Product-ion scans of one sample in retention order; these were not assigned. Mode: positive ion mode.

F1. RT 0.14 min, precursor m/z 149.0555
very strong (over 70%): [149.059]
weak (up to 10%): [84.955,134.982]

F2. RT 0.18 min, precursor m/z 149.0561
very strong (over 70%): [149.059]
medium (10 to 30%): [105.031]
weak (up to 10%): [88.013,89.054,89.961,120.981]

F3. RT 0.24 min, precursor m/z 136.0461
very strong (over 70%): [136.047]
weak (up to 10%): [76.032,113.549,114.020]

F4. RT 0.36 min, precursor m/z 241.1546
very strong (over 70%): [241.154]
medium (10 to 30%): [196.081]
weak (up to 10%): [84.078,136.075,165.061,166.060,166.085,168.067,170.086,177.969,178.044,179.068,180.089,189.054,195.079,196.048,200.912,222.097,223.067,237.017]

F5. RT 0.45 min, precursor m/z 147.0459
very strong (over 70%): [86.056]
strong (30 to 70%): [147.044]
medium (10 to 30%): [87.041,119.015]
weak (up to 10%): [84.955,101.003,104.067,105.031,117.940,119.980,123.937,128.069,128.967,129.015,129.068,129.123,130.067,130.084,137.037]

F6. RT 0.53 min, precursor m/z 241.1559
very strong (over 70%): [241.156]
medium (10 to 30%): [175.002,183.046,226.053]
weak (up to 10%): [123.023,123.071,127.055,141.959,142.943,147.118,152.032,173.022,181.068,201.004,211.933,212.940,222.080,224.102]

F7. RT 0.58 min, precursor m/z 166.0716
very strong (over 70%): [166.072]
medium (10 to 30%): [85.959,121.085,124.046,145.052,148.036,149.058,152.072]
weak (up to 10%): [84.952,140.983]

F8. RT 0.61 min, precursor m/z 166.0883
very strong (over 70%): [120.077]
strong (30 to 70%): [166.084]
medium (10 to 30%): [110.032,131.048]
weak (up to 10%): [84.958,105.032,121.082,138.052,142.019,143.975,148.072,152.025,152.078]

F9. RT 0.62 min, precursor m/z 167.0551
very strong (over 70%): [167.056]
strong (30 to 70%): [120.078]
weak (up to 10%): [84.956,93.069,102.970,105.023,107.049,108.048,110.032,111.034,121.083,131.045,148.103,149.053,149.062,149.091,150.094,151.099,155.069,162.009]

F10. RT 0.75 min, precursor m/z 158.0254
very strong (over 70%): [158.027]
medium (10 to 30%): [106.991,116.975]
weak (up to 10%): [112.019,128.950,133.978,139.006,140.068,143.013]

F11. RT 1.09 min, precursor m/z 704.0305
very strong (over 70%): [644.008]
medium (10 to 30%): [645.012]
weak (up to 10%): [327.072,352.900,360.054,440.819,504.833,510.803,511.054,512.821,518.697,562.798,567.420,572.883,601.999,605.307,608.913,612.661,622.063,645.516]

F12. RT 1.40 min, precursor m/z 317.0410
very strong (over 70%): [149.058]
medium (10 to 30%): [150.061]
weak (up to 10%): [105.030,125.093,136.917,150.044,151.063,166.021,210.900,236.020,243.075,245.223,267.230,268.101,277.003,294.892,297.203,299.031,310.914,315.006]

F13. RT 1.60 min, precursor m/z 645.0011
very strong (over 70%): [641.985]
strong (30 to 70%): [124.036,164.918,181.072,240.016,268.074,300.834,337.203,343.118,390.941,398.822,406.920,410.800,465.019,480.790,486.703,534.092,536.877,584.990,586.115,588.850,603.053]

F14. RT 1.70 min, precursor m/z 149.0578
very strong (over 70%): [149.058]

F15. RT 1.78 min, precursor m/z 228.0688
very strong (over 70%): [228.069]
medium (10 to 30%): [167.028]
weak (up to 10%): [152.044,154.932,163.931,181.075,181.949,182.959,186.953,191.103,199.083,204.965]

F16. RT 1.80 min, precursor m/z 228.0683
very strong (over 70%): [228.069]
medium (10 to 30%): [150.053]
weak (up to 10%): [125.983,130.962,135.113,144.986,152.063,153.030,163.067,175.037,180.062,181.068,196.040,196.100,198.078,198.112,199.130,200.986,216.118]

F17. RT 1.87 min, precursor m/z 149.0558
very strong (over 70%): [149.060]
medium (10 to 30%): [105.034]
weak (up to 10%): [110.013,139.002]

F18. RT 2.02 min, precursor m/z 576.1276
very strong (over 70%): [415.083]
strong (30 to 70%): [397.063]
medium (10 to 30%): [174.022,180.060,236.025,345.118,398.077,416.080,416.160]
weak (up to 10%): [225.106,228.052,254.019,258.022,290.064,299.045,311.082,349.080,353.098,367.103,394.167,438.068,562.948]

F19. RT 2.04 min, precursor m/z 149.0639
very strong (over 70%): [105.034]
strong (30 to 70%): [121.065,122.099,132.008]

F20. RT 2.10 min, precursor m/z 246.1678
very strong (over 70%): [187.100]
strong (30 to 70%): [85.024,137.096,184.962]
medium (10 to 30%): [142.070,157.048,201.010,204.081,204.886,211.119,220.021,226.177]

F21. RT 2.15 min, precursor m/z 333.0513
very strong (over 70%): [149.058]
medium (10 to 30%): [150.061,177.054,257.021,333.052]
weak (up to 10%): [120.964,137.958,178.057,189.044,247.898,259.017,261.076,265.036,276.082,292.141,315.092,317.282,331.149]

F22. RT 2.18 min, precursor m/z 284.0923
very strong (over 70%): [91.051,225.072]
strong (30 to 70%): [147.074,259.074,277.084,284.092]
medium (10 to 30%): [130.049,152.028,185.022,206.048,221.047,262.085,270.072]
weak (up to 10%): [115.998,129.063,166.049,203.035,218.057,227.067,242.074,260.071,278.090]

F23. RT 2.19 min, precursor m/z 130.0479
very strong (over 70%): [130.047]
strong (30 to 70%): [84.041]
weak (up to 10%): [83.058,85.048,97.010,102.048,102.969]

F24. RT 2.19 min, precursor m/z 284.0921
very strong (over 70%): [91.051]
strong (30 to 70%): [147.075,225.071,277.086]
medium (10 to 30%): [123.051,152.034,185.023,203.039,221.044,259.075,270.075,284.090]
weak (up to 10%): [92.056,102.045,124.004,130.043,166.051,188.035,241.085,242.073,275.074,278.070]

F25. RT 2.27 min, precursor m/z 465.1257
very strong (over 70%): [298.118,465.130]
strong (30 to 70%): [344.107]
medium (10 to 30%): [299.102,313.143]
weak (up to 10%): [184.006,215.970,216.035,252.025,252.099,283.127,287.002,314.142,345.105,345.136,360.040,362.049,386.928,391.173,393.982,443.086]

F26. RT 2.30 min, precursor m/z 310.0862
very strong (over 70%): [181.042]
medium (10 to 30%): [130.047,310.086]
weak (up to 10%): [84.039,131.049,148.065,163.008,166.020,182.043,183.040,219.071,244.982,262.985,264.009,273.237,281.001,299.009,304.016]

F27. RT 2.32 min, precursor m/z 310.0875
very strong (over 70%): [181.042]
medium (10 to 30%): [130.045,182.045,262.987]
weak (up to 10%): [84.042,88.033,101.055,155.058,162.996,166.015,169.013,183.036,199.024,209.156,213.009,221.084,244.976,280.966,281.001,288.007,291.116,308.053]

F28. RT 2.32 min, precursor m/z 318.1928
very strong (over 70%): [318.194]
medium (10 to 30%): [139.072,167.796,175.099,241.110]
weak (up to 10%): [91.048,120.078,136.928,139.090,140.080,149.057,150.059,151.063,157.085,181.061,182.067,218.974,245.170,251.017,258.067,280.028,316.111]

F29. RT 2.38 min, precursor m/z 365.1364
very strong (over 70%): [365.140]
medium (10 to 30%): [315.893,342.663,347.126]
weak (up to 10%): [107.046,117.016,147.106,168.074,216.019,232.949,233.083,255.055,261.107,275.060,280.943,292.944,302.008,348.120,363.157]

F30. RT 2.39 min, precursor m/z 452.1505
very strong (over 70%): [452.152]
strong (30 to 70%): [285.142,300.166]
medium (10 to 30%): [152.088,331.132]
weak (up to 10%): [136.072,149.081,151.083,165.101,257.151,276.720,281.103,281.142,284.124,286.143,299.139,301.169,302.168,332.133,333.132,337.103,391.992]

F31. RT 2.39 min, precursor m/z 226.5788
very strong (over 70%): [166.068]
medium (10 to 30%): [120.011,122.022,123.031,150.089,182.047]
weak (up to 10%): [75.009,104.996,120.079,121.017,123.062,151.080,152.087,152.991,153.995,164.089,165.095,168.099,169.108,180.048,181.037,196.060]

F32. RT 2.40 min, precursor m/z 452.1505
very strong (over 70%): [452.149]
strong (30 to 70%): [285.142,300.165]
medium (10 to 30%): [152.091,331.128]
weak (up to 10%): [119.080,136.079,153.093,165.097,179.028,224.983,236.068,261.120,269.141,286.143,299.156,301.170,302.174,330.140,332.151,357.079,394.069]

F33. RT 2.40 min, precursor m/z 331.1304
very strong (over 70%): [149.060,314.097]
strong (30 to 70%): [331.128]
medium (10 to 30%): [154.083,167.034,181.044]
weak (up to 10%): [116.061,122.023,123.078,193.043,199.183,247.119,250.878,255.136,275.105,287.044,309.356,315.020,315.101,316.095,322.949,329.118]

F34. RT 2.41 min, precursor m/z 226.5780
very strong (over 70%): [166.068]
medium (10 to 30%): [120.006,121.037,121.085,122.025,123.032,149.078,150.090,151.084,152.087,181.049,182.046,183.075]
weak (up to 10%): [104.998,121.017,135.964,145.931,153.996,155.013,167.054,183.054,191.105]

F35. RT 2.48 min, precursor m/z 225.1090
very strong (over 70%): [225.110]
medium (10 to 30%): [133.034]
weak (up to 10%): [119.080,125.021,140.055,141.956,142.149,163.943,164.118,179.070,182.988,193.036,216.033]

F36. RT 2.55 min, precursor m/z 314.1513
very strong (over 70%): [149.057,314.152]
medium (10 to 30%): [150.062]
weak (up to 10%): [105.027,126.022,132.085,145.015,147.049,149.128,188.872,193.020,197.045,207.070,214.085,219.071,267.132,268.987,271.141,275.068,282.120,299.127,312.237]

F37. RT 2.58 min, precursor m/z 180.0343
very strong (over 70%): [180.035]
medium (10 to 30%): [122.057,139.059,165.010]
weak (up to 10%): [88.948,97.073,106.060,110.028,123.062,135.078,139.116,140.066,150.055,151.058,152.071,155.968,164.067,166.005,166.048,168.064]

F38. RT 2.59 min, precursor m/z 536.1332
very strong (over 70%): [360.102]
medium (10 to 30%): [181.065,361.102,534.316,536.136]
weak (up to 10%): [149.076,198.060,212.037,285.142,295.198,359.089,362.098,367.014,404.116,414.975,418.077,418.974,433.924,437.042,444.806,447.995,482.274]

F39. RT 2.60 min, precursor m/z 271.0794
very strong (over 70%): [271.081]
weak (up to 10%): [96.044,122.061,139.071,147.078,153.049,169.034,171.136,183.030,192.034,212.080,225.044,225.075,239.161,244.768,247.025,253.126,256.179,259.063]

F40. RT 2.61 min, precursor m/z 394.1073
very strong (over 70%): [394.111]
strong (30 to 70%): [376.100]
medium (10 to 30%): [297.109,312.135]
weak (up to 10%): [148.057,152.071,182.083,221.076,221.146,232.989,255.222,264.074,269.115,279.097,281.080,296.106,313.131,330.139,337.102,377.038,377.099,378.090]

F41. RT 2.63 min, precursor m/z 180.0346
very strong (over 70%): [165.013,180.033]
weak (up to 10%): [97.905,122.101,157.968,163.130,166.050,167.949,170.965]

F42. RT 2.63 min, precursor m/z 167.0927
very strong (over 70%): [152.069]
strong (30 to 70%): [167.091]
medium (10 to 30%): [125.986,136.069,143.029,153.074]
weak (up to 10%): [120.976,121.087,139.009,154.969]

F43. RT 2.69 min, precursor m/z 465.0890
very strong (over 70%): [465.090]
strong (30 to 70%): [295.095,313.106,344.073,462.238]
medium (10 to 30%): [119.084,267.099,286.194,287.130,288.129,346.061,446.324,463.165,463.237]
weak (up to 10%): [138.058,138.098,161.126,224.070,233.016,311.159,326.060,360.947]

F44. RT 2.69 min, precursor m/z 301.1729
very strong (over 70%): [301.175]
medium (10 to 30%): [285.137,299.158]
weak (up to 10%): [125.075,147.129,161.076,195.074,217.957,219.058,240.232,244.133,257.247,258.127,267.097,269.121,271.120,272.144,284.125,286.067,286.125,286.151,297.910]

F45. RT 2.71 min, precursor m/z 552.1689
very strong (over 70%): [552.169]
strong (30 to 70%): [300.165]
medium (10 to 30%): [152.090,284.131,285.146,301.168]
weak (up to 10%): [138.071,139.072,165.101,228.030,263.165,264.923,282.150,355.187,378.060,415.048,418.941,430.857,443.666,446.065,499.521,550.119]

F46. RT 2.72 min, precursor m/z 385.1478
very strong (over 70%): [209.114]
strong (30 to 70%): [385.150]
medium (10 to 30%): [207.098,210.115]
weak (up to 10%): [179.080,194.081,199.022,207.139,211.128,262.106,264.135,270.114,315.009,322.920,329.169,341.014,341.942,367.206,373.258,379.842,383.137,383.310]

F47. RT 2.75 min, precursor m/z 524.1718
very strong (over 70%): [300.165,524.170]
strong (30 to 70%): [285.143]
medium (10 to 30%): [152.089,170.059,257.147,269.146,301.167,337.103]
weak (up to 10%): [151.081,242.122,270.156,271.160,280.111,286.142,302.148,335.099,357.901,365.137,420.121,434.131,521.102]

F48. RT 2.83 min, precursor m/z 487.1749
very strong (over 70%): [487.172]
medium (10 to 30%): [285.142,300.158,399.227]
weak (up to 10%): [99.070,137.085,152.089,197.025,227.119,249.051,274.937,285.084,287.135,315.063,336.177,337.099,343.975,424.007,437.196,442.909,463.202,485.361]

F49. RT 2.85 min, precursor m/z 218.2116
very strong (over 70%): [218.214]
weak (up to 10%): [106.028,115.037,158.061,158.899,164.074,166.945,171.077,172.954,179.007,191.138,197.009,215.019]

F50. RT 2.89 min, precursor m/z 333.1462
very strong (over 70%): [333.147]
strong (30 to 70%): [182.063]
medium (10 to 30%): [150.091,152.089,300.166]
weak (up to 10%): [120.077,134.063,136.075,138.090,149.037,149.057,150.057,151.097,166.026,168.100,183.067,184.060,255.164,293.054,299.154,325.062,331.129]

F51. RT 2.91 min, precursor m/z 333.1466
very strong (over 70%): [333.146]
medium (10 to 30%): [152.089,182.063,300.166]
weak (up to 10%): [105.032,120.078,136.074,149.057,150.065,150.090,151.096,153.089,166.024,167.031,168.099,183.068,184.063,299.159,300.117,315.134,331.132,331.202]

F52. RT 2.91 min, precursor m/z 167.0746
very strong (over 70%): [151.098]
strong (30 to 70%): [136.073]
medium (10 to 30%): [121.086]
weak (up to 10%): [84.957,102.962,109.072,116.962,122.078,125.984,137.065,140.037,143.999,149.041,149.073,149.094,150.092,152.096,153.098,162.006,167.075]

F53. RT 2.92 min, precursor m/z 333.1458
very strong (over 70%): [333.147]
medium (10 to 30%): [149.058,152.089,182.062,331.132]
weak (up to 10%): [120.077,136.071,150.064,150.091,151.096,152.066,166.029,168.099,172.975,183.065,187.110,192.999,272.141,298.147,300.166,301.170,331.213]

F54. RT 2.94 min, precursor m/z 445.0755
very strong (over 70%): [182.062]
medium (10 to 30%): [285.143,300.166,365.119]
weak (up to 10%): [136.075,151.070,151.098,152.088,153.092,183.065,184.060,253.179,257.151,269.146,286.148,299.161,301.170,330.127,331.132,366.120,367.116,443.085]

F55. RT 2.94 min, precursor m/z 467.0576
very strong (over 70%): [323.159,331.132]
strong (30 to 70%): [300.167,467.059]
medium (10 to 30%): [285.143,324.161,387.105]
weak (up to 10%): [204.019,247.180,273.107,286.152,290.175,291.156,299.144,314.785,325.155,332.132,341.182,353.116,389.096,449.066,464.336]

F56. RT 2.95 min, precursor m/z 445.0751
very strong (over 70%): [182.063]
strong (30 to 70%): [365.118]
medium (10 to 30%): [151.098,285.142,300.167]
weak (up to 10%): [136.074,152.091,165.098,183.062,184.056,250.068,255.132,271.162,282.155,286.148,301.172,331.129,332.126,346.920,366.121,367.113,430.336]

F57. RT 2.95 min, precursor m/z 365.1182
very strong (over 70%): [182.061]
strong (30 to 70%): [151.098,363.228]
medium (10 to 30%): [108.078,121.086,122.067,122.094,132.993,144.044,180.099,198.147,240.993,265.168,267.144,280.941,285.143,300.169,301.064,301.170,306.117,334.097,345.065]

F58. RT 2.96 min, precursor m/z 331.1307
very strong (over 70%): [331.130]
weak (up to 10%): [109.096,120.077,127.012,127.111,149.058,150.092,182.063,250.931,251.148,258.129,271.148,272.146,273.159,283.074,283.129,291.027,298.147,299.155,313.092,315.132,316.107]

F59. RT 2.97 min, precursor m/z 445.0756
very strong (over 70%): [182.062]
medium (10 to 30%): [183.064,300.171,365.122,367.116]
weak (up to 10%): [151.103,173.008,184.057,215.103,250.929,251.156,260.183,273.919,285.136,286.165,320.044,331.051,348.842,349.209,363.980,366.125,377.014]

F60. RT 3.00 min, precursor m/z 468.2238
very strong (over 70%): [292.191]
strong (30 to 70%): [293.198]
medium (10 to 30%): [338.254]
weak (up to 10%): [130.063,134.110,137.096,174.970,246.056,257.196,261.073,292.956,303.050,318.106,329.392,330.916,343.068,357.126,364.109,365.124,381.103,397.310,412.287]

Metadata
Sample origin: Homo sapiens
Mass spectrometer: maXis
Clinical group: healthy
Material: urine
Data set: DrugMetabolism
